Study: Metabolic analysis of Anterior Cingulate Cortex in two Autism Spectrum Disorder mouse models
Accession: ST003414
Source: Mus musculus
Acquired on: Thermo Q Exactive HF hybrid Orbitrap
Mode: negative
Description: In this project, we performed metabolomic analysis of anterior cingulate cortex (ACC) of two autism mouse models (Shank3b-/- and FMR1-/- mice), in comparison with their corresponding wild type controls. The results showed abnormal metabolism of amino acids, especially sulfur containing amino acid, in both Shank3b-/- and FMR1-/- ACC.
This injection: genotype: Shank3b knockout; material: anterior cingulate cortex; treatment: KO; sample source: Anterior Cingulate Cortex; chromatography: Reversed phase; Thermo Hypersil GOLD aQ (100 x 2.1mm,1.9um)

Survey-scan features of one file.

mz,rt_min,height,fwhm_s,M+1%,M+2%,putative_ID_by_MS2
162.8940,0.37,2.0e6,1,-,-,
116.9290,0.37,1.5e6,1,-,-,
160.8933,0.37,1.4e6,3,-,-,
159.8945,0.37,1.3e6,2,-,-,
156.8954,0.37,1.3e6,2,-,-,
141.0175,0.39,2.3e6,2,-,-,
116.9290,0.39,1.3e6,2,-,-,
162.8940,0.43,3.2e6,1,-,-,
160.8933,0.43,2.2e6,1,-,-,
159.8945,0.43,2.1e6,1,-,-,
116.9290,0.43,2.1e6,1,-,-,
156.8954,0.43,2.0e6,2,-,-,
141.0175,0.43,1.5e6,1,-,-,
164.8960,0.43,1.3e6,3,-,-,
161.8947,0.43,1.2e6,3,-,-,
162.8940,0.46,3.0e6,2,-,-,
160.8933,0.46,2.0e6,1,-,-,
159.8945,0.46,2.0e6,1,-,-,
156.8954,0.46,1.9e6,2,-,-,
161.8946,0.46,1.2e6,2,-,-,
164.8960,0.46,1.2e6,2,-,-,
162.8940,0.51,5.4e6,1,-,-,
160.8932,0.51,3.8e6,1,-,-,
159.8944,0.51,3.5e6,1,-,-,
156.8953,0.51,3.4e6,1,-,-,
161.8945,0.51,2.0e6,1,-,-,
164.8960,0.51,2.0e6,1,-,-,
158.8937,0.51,1.8e6,1,-,-,
160.9360,0.52,5.6e6,1,-,-,
158.9396,0.52,4.2e6,1,-,-,
142.9254,0.52,1.9e6,1,-,-,
218.0317,0.52,1.8e6,1,-,-,
159.9396,0.52,1.7e6,1,-,-,
219.0282,0.52,1.4e6,1,-,-,
370.9238,0.52,8.8e7,1,-,-,
411.9368,0.52,2.8e7,1,-,-,
235.9740,0.53,2.2e8,1,3,-,
234.9763,0.53,1.1e8,1,-,-,
236.9715,0.53,3.6e7,1,-,-,
115.9212,0.53,1.5e7,3,-,-,
191.9843,0.53,7.0e6,1,-,-,
238.9693,0.53,5.4e6,1,-,-,
177.9688,0.53,4.1e6,2,4,-,
221.9586,0.53,3.5e6,2,-,-,
174.9552,0.53,1.7e6,3,-,-,
116.9213,0.53,1.6e6,1,-,-,
316.9797,0.53,1.6e6,1,-,-,
451.9295,0.53,1.6e6,1,-,-,
130.9446,0.53,1.6e6,1,-,-,
100.9340,0.53,1.5e6,1,-,-,
220.9606,0.53,1.5e6,2,-,-,
208.9507,0.53,3.4e6,3,-,-,
101.0612,0.53,2.2e6,14,5,-,
141.0175,0.55,3.6e6,7,4,-,
271.9411,0.55,2.5e6,10,-,-,
160.9360,0.55,1.9e6,28,-,-,
448.9015,0.56,1.5e6,4,-,-,
447.9037,0.56,1.5e6,4,-,-,
283.2650,0.93,6.2e6,774,19,2,
160.9360,1.05,1.6e6,5,-,-,
116.9290,1.06,8.0e6,35,-,-,
194.9063,1.06,1.3e6,3,-,-,
399.0108,1.07,1.3e6,5,10,10,C8H17O14P2-
369.0001,1.07,1.2e6,5,10,-,C7H15O13P2-
303.0841,1.08,1.5e7,4,12,2,spaglumic acid; C11H16N2O8 [M-H]-
285.0735,1.08,1.4e7,4,11,2,C11H13N2O7-
338.9895,1.08,1.2e7,4,6,3,C6H13O12P2-
363.8789,1.08,3.0e6,4,-,-,
364.8762,1.08,2.1e6,4,-,-,
158.9395,1.08,2.0e6,5,-,-,
403.0096,1.08,1.8e6,3,22,-,
191.0203,1.09,6.5e7,7,5,1,
307.9589,1.09,1.2e7,4,-,-,
306.9613,1.09,1.0e7,4,-,-,
246.9400,1.09,6.9e6,4,-,-,
111.0092,1.09,4.9e6,8,4,-,C5H3O3-
203.9479,1.09,4.6e6,3,5,-,
308.9560,1.09,3.4e6,4,9,15,
248.9354,1.09,2.4e6,4,6,14,
247.9375,1.09,1.7e6,3,-,-,
495.8853,1.09,1.2e6,3,-,-,
217.0167,1.09,1.2e6,3,-,-,
294.9941,1.11,5.4e6,3,6,4,
130.0513,1.11,4.0e6,2,-,-,C5H8NO3-
439.9655,1.11,1.2e6,4,-,-,
273.9668,1.12,1.3e7,3,11,-,
275.0892,1.12,1.2e7,5,11,2,C10H15N2O7-
421.9887,1.12,6.5e6,3,-,-,
422.9865,1.12,5.1e6,3,-,-,
219.0124,1.12,3.3e6,3,-,-,
290.9801,1.12,3.0e6,3,-,-,
423.9836,1.12,2.5e6,3,-,-,
401.0511,1.12,2.2e6,3,-,-,
184.9551,1.12,1.2e6,3,-,-,
133.0147,1.13,2.8e7,6,3,1,
275.0225,1.13,5.4e6,3,-,-,
333.0279,1.13,5.1e6,3,-,-,
210.0291,1.13,4.7e6,4,-,-,
138.9712,1.13,3.7e6,3,-,-,
344.9172,1.13,2.8e6,3,-,-,
268.9166,1.13,2.4e6,3,-,-,
407.0281,1.13,2.1e6,3,-,-,
349.0225,1.13,2.0e6,3,-,-,
447.9599,1.13,1.7e6,3,-,-,
345.9148,1.13,1.5e6,4,-,-,
389.9540,1.13,1.4e6,2,-,-,
152.9868,1.13,1.3e6,3,-,-,
332.0315,1.13,1.3e6,2,-,-,
346.9125,1.13,1.2e6,3,-,-,
174.0409,1.15,3.9e8,6,7,1,
130.0514,1.15,1.8e7,5,5,-,C5H8NO3-
196.8953,1.15,6.9e6,3,-,-,
259.0230,1.15,6.0e6,4,7,-,
114.0201,1.15,4.8e6,6,-,-,
178.8849,1.15,4.5e6,3,-,-,
168.9913,1.15,4.4e6,3,-,-,
173.0097,1.15,4.2e6,4,-,-,
156.0308,1.15,3.5e6,6,8,-,C6H6NO4-
371.0716,1.15,3.2e6,3,12,-,
308.0062,1.15,2.1e6,3,-,-,
286.9253,1.15,1.5e6,4,-,-,
289.0343,1.15,1.4e6,4,-,-,
319.0445,1.15,1.4e6,4,-,-,
300.9411,1.15,1.3e6,4,-,-,
194.9471,1.16,3.3e7,4,-,-,
176.9364,1.16,2.1e7,4,-,-,
216.9290,1.16,1.1e7,4,-,-,
314.9063,1.16,1.1e7,4,-,-,
140.0123,1.16,8.3e6,4,-,-,
294.0005,1.16,7.8e6,4,-,-,
229.0125,1.16,7.6e6,4,-,-,
336.8883,1.16,3.9e6,3,-,-,
330.8802,1.16,3.8e6,3,-,-,
237.9894,1.16,3.5e6,4,-,-,
198.9184,1.16,3.0e6,4,-,-,
158.9258,1.16,2.4e6,4,-,-,
329.0612,1.16,2.2e6,4,-,-,
343.0768,1.16,2.0e6,4,-,-,
357.9484,1.16,1.8e6,3,-,-,
333.0602,1.16,1.7e6,4,-,-,
300.0498,1.16,1.5e6,4,-,-,
599.0990,1.16,1.2e6,4,-,-,
378.0131,1.16,1.2e6,4,-,-,
146.0463,1.18,1.3e8,5,5,1,C5H8NO4-
132.0306,1.18,9.0e7,4,4,1,
425.0820,1.18,9.4e6,5,17,7,
266.0054,1.18,6.8e6,4,7,-,
232.9030,1.18,4.8e6,4,-,-,
129.0198,1.18,4.2e6,6,6,-,
565.0492,1.18,4.1e6,5,21,-,Uridine diphosphate glucose; C15H24N2O17P2 [M-H]-
352.8621,1.18,3.8e6,4,-,-,
251.9897,1.18,3.7e6,4,-,-,
174.0843,1.18,3.4e6,4,-,-,
244.0234,1.18,3.1e6,4,-,-,
301.0662,1.18,3.0e6,4,-,-,
178.9733,1.18,2.8e6,5,-,-,
242.0807,1.18,2.7e6,5,-,-,
174.0016,1.18,2.6e6,7,11,-,
259.9712,1.18,2.6e6,4,-,-,
413.0343,1.18,2.5e6,5,-,-,
315.0820,1.18,2.2e6,4,-,-,
280.0365,1.18,2.2e6,4,-,-,C5H16NO8P2-
281.9795,1.18,1.9e6,5,-,-,
287.9878,1.18,1.8e6,3,-,-,
188.0569,1.18,1.4e6,4,-,-,N-acetyl-dl-glutamic acid; C7H11NO5 [M-H]-
230.0078,1.18,1.4e6,4,-,-,
341.9442,1.18,1.4e6,3,-,-,
287.0505,1.18,1.3e6,3,-,-,
461.9037,1.18,1.2e6,4,-,-,
128.0358,1.19,1.1e7,5,5,-,
134.8952,1.19,8.8e6,4,-,-,
243.9668,1.19,7.1e6,5,-,-,
102.0564,1.19,7.0e6,5,6,-,
147.0304,1.19,3.6e6,5,-,-,
168.0284,1.19,3.5e6,5,-,-,
168.0437,1.19,3.4e6,5,-,-,
221.9851,1.19,3.0e6,7,-,-,
154.9288,1.19,2.5e6,3,-,-,
279.0276,1.19,2.3e6,4,-,-,
379.9003,1.19,2.2e6,3,-,-,
363.9263,1.19,1.9e6,4,-,-,
303.9615,1.19,1.9e6,4,-,-,
204.0051,1.19,1.7e6,3,-,-,
184.0023,1.19,1.3e6,6,-,-,
321.0384,1.19,1.3e6,4,-,-,
124.0078,1.21,1.4e8,5,2,4,
175.0252,1.21,1.4e8,5,7,1,C6H7O6-
179.0567,1.21,2.1e7,6,6,-,
215.0336,1.21,1.8e7,4,6,31,
271.0049,1.21,1.3e7,5,4,9,C4H12N2NaO6S2-
239.0780,1.21,1.3e7,6,8,-,
115.0041,1.21,5.8e6,8,-,-,C4H3O4-
181.9667,1.21,5.0e6,5,-,-,
259.9408,1.21,3.6e6,5,-,-,
135.0304,1.21,3.3e6,7,-,-,
293.0435,1.21,3.2e6,4,-,-,
249.0228,1.21,2.4e6,4,-,-,C4H13N2O6S2-
309.0175,1.21,2.3e6,4,-,-,
406.9385,1.21,2.1e6,3,-,-,
161.0461,1.21,1.6e6,5,-,-,
